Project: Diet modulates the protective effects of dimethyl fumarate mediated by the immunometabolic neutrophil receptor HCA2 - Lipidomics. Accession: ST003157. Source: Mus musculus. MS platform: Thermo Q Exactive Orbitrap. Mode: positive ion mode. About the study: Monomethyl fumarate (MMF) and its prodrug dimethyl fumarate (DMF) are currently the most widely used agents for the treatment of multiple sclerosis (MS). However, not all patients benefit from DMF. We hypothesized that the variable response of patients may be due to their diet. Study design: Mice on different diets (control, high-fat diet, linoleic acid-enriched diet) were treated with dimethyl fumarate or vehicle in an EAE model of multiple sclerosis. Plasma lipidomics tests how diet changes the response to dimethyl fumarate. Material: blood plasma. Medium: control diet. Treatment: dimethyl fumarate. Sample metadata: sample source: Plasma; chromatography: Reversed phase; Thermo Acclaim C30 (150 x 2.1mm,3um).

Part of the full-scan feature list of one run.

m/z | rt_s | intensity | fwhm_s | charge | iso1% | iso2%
811.6025 | 1187 | 6.3e5 | 18 | - | - | -
256.2987 | 1187 | 4.4e5 | 65 | - | - | -
964.7476 | 1187 | 3.6e5 | 13 | - | - | -
1728.4248 | 1189 | 5.2e6 | 14 | 1 | 89 | 59
1723.4699 | 1189 | 1.3e6 | 21 | - | - | -
865.6657 | 1189 | 5.5e5 | 14 | - | - | -
917.6968 | 1192 | 8.9e6 | 11 | 1 | 66 | 17
882.7532 | 1192 | 7.5e6 | 16 | 1 | 45 | -
938.7900 | 1192 | 5.2e6 | 10 | 1 | 48 | 19
1105.6839 | 1192 | 2.0e6 | 10 | - | - | -
914.7786 | 1192 | 1.8e6 | 21 | 1 | 77 | -
571.4707 | 1192 | 1.7e6 | 13 | - | - | -
913.7244 | 1192 | 1.7e6 | 29 | 1 | 76 | -
682.6117 | 1192 | 1.5e6 | 10 | - | - | -
888.7649 | 1192 | 1.0e6 | 21 | - | - | -
909.7727 | 1195 | 7.0e6 | 26 | - | - | -
1027.7717 | 1195 | 3.9e6 | 13 | 1 | 76 | -
897.6988 | 1195 | 2.9e6 | 10 | - | - | -
897.8909 | 1195 | 1.2e6 | 26 | - | - | -
946.6850 | 1198 | 9.1e6 | 15 | 1 | 64 | -
1749.4864 | 1198 | 3.4e6 | 18 | 1 | 149 | 90
1724.4781 | 1198 | 2.2e6 | 21 | - | - | -
1123.9113 | 1198 | 1.3e6 | 24 | 1 | 64 | -
1048.8307 | 1198 | 1.3e6 | 18 | 1 | 67 | -
1901.5438 | 1198 | 1.1e6 | 26 | 1 | 186 | 77
1932.5118 | 1198 | 9.4e5 | 24 | - | - | -
930.7554 | 1200 | 9.5e6 | 26 | - | - | -
1828.4478 | 1200 | 8.9e6 | 10 | 1 | 143 | -
1823.5047 | 1200 | 8.3e6 | 10 | 1 | 123 | -
1880.4872 | 1200 | 8.1e6 | 13 | 1 | 135 | 103
1778.4362 | 1200 | 7.3e6 | 24 | 1 | 145 | -
1875.5359 | 1200 | 6.8e6 | 13 | 1 | 153 | 91
967.7130 | 1200 | 6.8e6 | 15 | 1 | 60 | 54
649.5181 | 1200 | 6.6e6 | 13 | 1 | 67 | -
988.8069 | 1200 | 5.6e6 | 15 | 1 | 62 | 22
1773.4880 | 1200 | 5.3e6 | 13 | 1 | 137 | -
962.7907 | 1200 | 5.2e6 | 13 | 1 | 47 | -
942.7012 | 1200 | 5.0e6 | 13 | - | - | -
626.5215 | 1200 | 4.6e6 | 24 | - | - | -
961.7987 | 1200 | 4.0e6 | 26 | - | - | -
